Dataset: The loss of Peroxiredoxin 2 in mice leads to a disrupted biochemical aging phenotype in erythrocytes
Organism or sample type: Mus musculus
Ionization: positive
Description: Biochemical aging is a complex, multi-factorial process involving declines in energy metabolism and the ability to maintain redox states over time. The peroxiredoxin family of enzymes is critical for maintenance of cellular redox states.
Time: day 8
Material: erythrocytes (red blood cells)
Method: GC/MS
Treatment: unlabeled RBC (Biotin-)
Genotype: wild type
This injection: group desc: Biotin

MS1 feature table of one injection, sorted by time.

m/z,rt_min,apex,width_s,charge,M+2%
206.1,5.06,9.9e4,1,-,-
100.0,5.08,7.7e4,2,-,-
186.3,5.08,7.0e4,1,-,-
158.2,5.08,2.9e5,1,1,8
116.1,5.08,1.7e5,1,-,-
115.1,5.08,6.7e4,1,-,-
86.1,5.09,2.3e5,1,-,-
75.8,5.09,1.0e5,2,-,-
96.1,5.09,7.3e4,1,-,-
145.5,5.10,8.0e4,2,-,-
72.1,5.10,3.0e5,1,-,-
132.9,5.10,1.3e5,3,-,-
232.2,5.10,8.0e4,1,-,-
189.3,5.10,7.4e4,3,-,-
132.1,5.10,7.3e4,1,-,-
114.1,5.10,6.7e4,1,-,-
56.1,5.10,6.6e4,3,-,-
231.2,5.11,2.3e5,2,-,-
69.1,5.11,2.2e5,2,-,-
59.1,5.11,2.0e5,1,-,-
216.2,5.11,1.8e5,1,-,-
86.3,5.11,1.0e5,1,-,-
131.1,5.11,9.5e4,4,-,-
70.1,5.11,7.9e4,3,-,-
55.1,5.11,6.4e4,3,-,-
146.4,5.11,1.6e5,2,-,-
267.1,5.12,1.5e5,1,1,18
355.1,5.12,1.2e5,2,1,28
204.3,5.12,6.9e4,1,-,-
72.2,5.13,2.8e5,3,-,-
193.1,5.13,1.0e5,4,-,-
206.5,5.16,1.5e5,1,-,-
96.1,5.17,6.7e4,2,-,-
280.8,5.19,1.0e5,2,-,-
192.4,5.19,6.9e4,2,-,-
115.2,5.20,8.1e4,2,-,-
74.1,5.21,2.1e5,2,-,-
242.2,5.21,1.9e5,1,-,-
193.1,5.21,8.0e4,2,-,-
194.1,5.21,6.6e4,2,-,-
